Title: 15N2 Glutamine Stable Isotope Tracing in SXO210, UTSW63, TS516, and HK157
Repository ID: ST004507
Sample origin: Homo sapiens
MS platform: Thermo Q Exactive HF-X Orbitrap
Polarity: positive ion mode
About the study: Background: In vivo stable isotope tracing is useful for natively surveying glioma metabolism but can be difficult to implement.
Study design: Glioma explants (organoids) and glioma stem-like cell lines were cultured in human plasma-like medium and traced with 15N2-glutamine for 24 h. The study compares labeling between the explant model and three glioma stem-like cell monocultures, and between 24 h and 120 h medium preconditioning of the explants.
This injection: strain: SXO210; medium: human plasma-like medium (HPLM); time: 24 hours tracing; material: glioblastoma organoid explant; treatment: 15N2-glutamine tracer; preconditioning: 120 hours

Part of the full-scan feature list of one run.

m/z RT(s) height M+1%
80.049 66 1.0e6 -
337.328 66 9.9e5 -
214.179 66 9.9e5 -
190.049 66 9.3e5 -
92.057 66 8.6e5 -
607.389 66 8.4e5 -
278.247 66 7.8e5 -
459.349 66 7.4e5 -
125.096 66 7.3e5 -
370.294 66 6.2e5 -
568.476 66 5.1e5 -
752.514 67 1.2e6 -
604.439 67 1.1e6 -
640.533 67 1.1e6 -
242.210 67 1.1e6 -
414.320 67 1.1e6 -
93.070 67 1.1e6 -
711.502 67 1.1e6 83
121.101 67 1.1e6 -
153.090 67 1.1e6 -
716.552 67 1.1e6 -
135.116 67 1.0e6 -
598.486 67 1.0e6 -
452.393 67 1.0e6 -
175.147 67 1.0e6 -
518.367 67 9.9e5 -
191.179 67 9.7e5 -
272.257 67 9.5e5 -
898.608 67 9.0e5 69
596.507 67 9.0e5 -
384.771 67 8.6e5 -
227.127 67 8.2e5 -
612.502 67 8.2e5 -
876.660 67 8.0e5 -
300.289 67 7.8e5 -
260.148 67 7.5e5 -
516.387 67 6.8e5 -
429.189 67 6.2e5 -
237.184 67 5.0e5 -
212.200 67 4.2e5 -
700.554 68 1.2e6 -
560.413 68 1.2e6 -
658.508 68 1.1e6 -
688.518 68 1.1e6 -
405.260 68 1.0e6 -
398.240 68 1.0e6 -
692.492 68 1.0e6 -
689.489 68 9.8e5 -
471.330 68 9.4e5 -
642.513 68 9.3e5 -
648.465 68 8.9e5 -
611.353 68 8.0e5 -
466.408 68 7.4e5 -
380.335 68 7.1e5 -
414.214 68 6.0e5 -
350.305 68 4.9e5 -
421.231 68 4.7e5 -
193.158 69 1.2e6 -
832.633 69 1.1e6 -
372.273 69 9.2e5 -
394.351 69 9.1e5 -
686.539 69 7.1e5 -
173.153 69 7.1e5 -
518.887 69 6.4e5 -
736.517 69 5.8e5 -
326.304 69 4.2e5 -
550.417 70 1.1e6 -
502.347 70 9.4e5 -
294.242 70 9.3e5 -
343.187 70 9.1e5 -
434.778 70 7.1e5 -
396.331 70 6.6e5 -
585.475 70 5.7e5 -
300.469 70 4.9e5 -
504.351 70 4.7e5 -
298.273 72 8.6e5 -
548.377 72 7.7e5 -
250.177 72 7.5e5 -
592.403 72 5.1e5 -
612.541 72 4.7e5 -
638.468 73 1.1e6 -
316.320 73 1.0e6 -
709.490 73 6.7e5 -
733.518 73 5.3e5 -
546.373 73 5.0e5 -
796.522 73 4.7e5 -
804.550 74 1.1e6 -
742.535 74 9.1e5 67
602.441 74 8.1e5 -
705.523 74 6.8e5 -
645.495 74 5.7e5 -
84.284 74 4.8e5 -
86.950 74 4.6e5 -
288.288 75 1.2e6 -
838.533 75 8.4e5 -
830.566 75 6.7e5 -
440.356 75 6.5e5 -
190.146 75 6.2e5 -
267.112 75 5.2e5 -
316.210 75 4.6e5 -
546.362 75 4.3e5 -
87.622 75 3.6e5 -
742.572 76 1.0e6 41
729.559 76 9.3e5 -
224.185 76 8.5e5 -
609.522 76 8.3e5 -
720.587 76 7.9e5 -
426.429 76 7.7e5 -
791.539 76 6.4e5 -
511.326 76 6.3e5 -
384.382 76 4.8e5 -
756.582 76 4.5e5 -
87.398 76 4.4e5 -
794.566 77 1.2e6 62
764.519 77 1.1e6 -
738.541 77 1.1e6 55
821.622 77 9.4e5 -
622.398 77 9.0e5 -
666.425 77 8.7e5 -
760.980 77 6.8e5 -
372.346 77 5.5e5 -
416.226 77 5.4e5 -
621.392 77 5.0e5 -
664.525 77 5.0e5 -
81.617 77 3.7e5 -
740.520 78 1.2e6 -
402.268 78 1.1e6 -
358.242 78 7.8e5 -
760.969 78 6.6e5 -
712.525 78 5.9e5 -
358.367 78 5.3e5 -
770.508 78 4.6e5 -
748.610 78 4.1e5 -
370.403 78 3.7e5 -
190.395 78 3.5e5 -
771.570 79 9.9e5 -
489.313 79 9.7e5 -
370.367 79 8.9e5 -
251.184 79 8.4e5 -
805.554 79 8.3e5 -
212.164 79 6.8e5 -
398.398 79 6.7e5 -
140.010 79 4.7e5 -
101.059 79 4.0e5 -
583.506 79 3.9e5 -
745.555 81 1.2e6 -
299.160 81 1.2e6 -
401.260 81 1.2e6 -
772.583 81 1.1e6 69
423.273 81 9.7e5 65
720.551 81 9.6e5 -
719.539 81 8.2e5 -
190.143 81 8.0e5 -
467.299 81 7.2e5 -
392.291 81 6.9e5 -
555.351 81 6.8e5 -
764.594 81 6.7e5 -
760.193 81 6.4e5 -
328.320 81 5.6e5 -
81.393 81 4.8e5 -
775.601 82 1.2e6 -
379.248 82 9.2e5 42
155.106 82 8.2e5 -
730.569 82 7.3e5 -
111.080 82 4.7e5 -
293.190 83 1.1e6 -
484.281 83 6.6e5 -
716.521 83 4.4e5 -
773.527 83 3.0e5 -
325.247 84 1.2e6 -
565.360 84 8.9e5 -
193.143 84 8.8e5 -
445.287 84 8.6e5 -
782.603 84 8.1e5 -
174.148 84 7.3e5 -
653.412 84 7.0e5 -
741.524 84 6.6e5 -
198.148 84 6.2e5 -
357.235 84 5.2e5 -
696.435 85 1.2e6 -
146.980 85 1.1e6 -
760.636 85 9.7e5 39
533.339 85 7.1e5 -
599.878 85 5.7e5 -
263.080 85 4.5e5 -
297.132 85 3.6e5 -
289.292 85 2.9e5 -
497.234 85 2.7e5 -
342.335 86 6.7e5 -
577.365 86 5.4e5 -
215.124 86 5.3e5 -
210.169 86 5.1e5 -
415.252 89 1.1e6 -
706.587 89 7.4e5 -
362.757 89 6.3e5 -
740.462 89 5.8e5 -
679.436 89 5.7e5 -
398.239 89 2.4e5 -
759.636 90 6.4e5 -
409.181 90 4.2e5 -
783.604 90 2.8e5 -
225.217 91 1.0e6 -
286.309 91 7.7e5 -
290.268 91 7.4e5 -
187.143 91 6.0e5 -
454.460 91 4.5e5 -
796.525 91 4.4e5 -
437.234 91 3.2e5 -
556.440 91 3.1e5 -
412.765 91 3.1e5 -
195.137 91 2.3e5 -
186.112 92 9.3e5 -
734.612 92 8.4e5 -
305.156 92 8.0e5 -
812.669 92 6.7e5 -
459.278 92 6.0e5 -
764.600 92 6.0e5 -
791.625 92 5.9e5 -
365.156 92 5.7e5 -
140.010 92 3.7e5 -
429.087 92 2.6e5 -
482.418 93 1.1e6 -
787.666 93 3.7e5 -
664.460 93 3.0e5 -
623.449 93 2.2e5 -
225.220 94 6.3e5 -
785.651 94 6.1e5 -
116.070 94 4.4e5 -
458.409 94 2.0e5 -
815.689 95 6.3e5 32
446.237 95 5.1e5 -
146.117 95 2.4e5 -
745.619 96 9.2e5 -
480.403 96 7.0e5 -
124.999 96 5.0e5 -
349.182 96 4.0e5 -
259.281 96 3.5e5 -
888.566 96 3.0e5 -
438.377 96 2.2e5 -
774.631 96 1.8e5 -
78.174 98 9.5e5 -
904.589 98 6.2e5 61
321.130 98 4.4e5 -
160.133 98 3.5e5 -
706.591 99 7.4e5 -
655.564 99 5.1e5 -
502.387 99 3.2e5 -
277.104 100 7.1e5 -
625.517 100 4.9e5 -
786.652 100 3.4e5 -
182.899 100 1.9e5 -
245.185 101 1.2e6 -
478.387 101 8.1e5 -
757.619 101 6.3e5 -
725.555 101 5.3e5 -
654.552 101 3.3e5 -
331.229 101 3.2e5 -
357.235 101 2.1e5 -
313.142 101 2.1e5 -
703.922 101 2.0e5 -
175.891 101 1.8e5 -
143.117 102 3.9e5 -
177.111 102 3.9e5 -
302.268 102 3.2e5 -
631.563 102 2.3e5 -
78.285 102 2.1e5 -
841.576 103 9.9e5 -
651.532 103 8.6e5 47
90.091 103 7.0e5 -
544.367 103 3.4e5 -
656.567 103 2.9e5 -
513.789 103 2.8e5 -
295.102 103 1.9e5 -
175.893 103 1.7e5 -
526.331 103 1.6e5 -
81.288 104 1.2e6 -
172.096 104 1.2e6 -
133.085 104 5.1e5 -
887.562 104 4.6e5 -
483.422 104 3.6e5 -
477.375 104 3.4e5 -
578.521 104 3.4e5 -
601.516 104 3.4e5 -
461.284 104 2.7e5 -
562.341 104 2.7e5 -
834.527 104 2.1e5 -
788.541 106 1.1e6 56
676.544 106 9.7e5 24
355.411 106 6.4e5 -
653.547 106 6.0e5 -
719.595 106 3.2e5 -
575.502 106 2.6e5 -
442.388 106 2.0e5 -
81.064 106 1.6e5 -
815.560 107 9.2e5 -
630.552 107 8.5e5 -
474.356 107 5.0e5 -
233.078 107 4.8e5 -
753.586 107 4.5e5 -
726.559 107 3.5e5 -
431.381 107 3.4e5 -
758.622 107 2.8e5 -
797.586 107 2.4e5 -
889.578 107 2.1e5 -
370.403 107 1.8e5 -
732.644 107 1.6e5 -
476.371 108 9.8e5 -
754.572 108 5.7e5 -
500.341 108 4.1e5 -
456.315 108 3.3e5 -
74.060 108 2.9e5 -
548.289 108 2.2e5 -
458.345 108 2.2e5 -
81.399 108 2.0e5 -
844.602 108 1.8e5 -
839.561 109 1.1e6 -
81.288 109 9.2e5 -
577.517 109 8.5e5 -
146.081 109 5.8e5 -
842.586 109 5.1e5 -
762.525 109 3.9e5 -
484.383 109 2.6e5 -
111.055 109 2.0e5 -
414.356 110 6.4e5 -
107.092 110 2.3e5 -
427.388 110 2.1e5 -
107.093 110 1.8e5 -
192.159 111 5.9e5 -
816.571 111 4.7e5 58
428.389 111 4.6e5 -
131.117 111 3.0e5 -
80.049 111 2.5e5 -
428.208 111 2.4e5 -
456.393 111 2.2e5 -
484.787 111 1.7e5 -
151.032 112 5.3e5 -
412.289 112 4.2e5 -
371.362 112 3.8e5 -
129.102 112 2.9e5 -
216.047 112 2.9e5 -
446.325 112 2.9e5 -
106.588 112 1.9e5 -
270.314 114 7.4e5 -
231.250 114 5.8e5 -
572.369 114 5.0e5 -
332.169 114 4.8e5 -
529.001 114 4.6e5 -
785.488 114 4.5e5 81
504.263 114 4.0e5 -
369.299 114 1.8e5 -
482.403 114 1.6e5 -
562.342 114 1.6e5 -
399.357 115 5.0e5 -
440.372 115 4.2e5 -
301.292 115 3.6e5 -
329.315 115 3.0e5 -
346.330 115 2.7e5 -
415.360 115 2.0e5 -
632.399 115 1.9e5 -
748.582 115 1.9e5 -
551.630 115 1.9e5 -
106.589 115 1.9e5 -
514.533 115 1.7e5 -
215.127 115 1.4e5 -
368.263 116 4.6e5 -
423.329 116 3.1e5 -
404.248 116 1.7e5 -
792.496 117 6.2e5 -
143.081 117 5.5e5 -
460.237 117 4.3e5 -
663.451 117 4.2e5 46
296.294 117 3.6e5 -
412.340 117 3.3e5 -
678.477 117 2.6e5 -
123.080 117 2.4e5 -
440.357 117 2.4e5 -
620.435 117 1.2e5 -
634.553 118 8.5e5 51
545.341 118 7.8e5 -
568.338 118 5.0e5 -
528.666 118 3.6e5 -
570.354 118 3.4e5 -
488.357 118 2.8e5 -
507.362 118 2.8e5 -
722.505 118 2.8e5 -
484.383 118 2.7e5 -
300.179 118 2.5e5 -
323.175 118 2.1e5 -
379.237 118 1.7e5 -
130.086 119 4.8e5 -
254.211 119 4.6e5 -
114.037 119 3.6e5 -
637.464 119 3.3e5 -
324.237 119 2.9e5 -
357.087 119 2.7e5 -
532.382 119 2.6e5 -
393.284 119 2.5e5 -
272.221 119 2.5e5 -
373.061 119 2.0e5 -
155.106 119 1.8e5 -
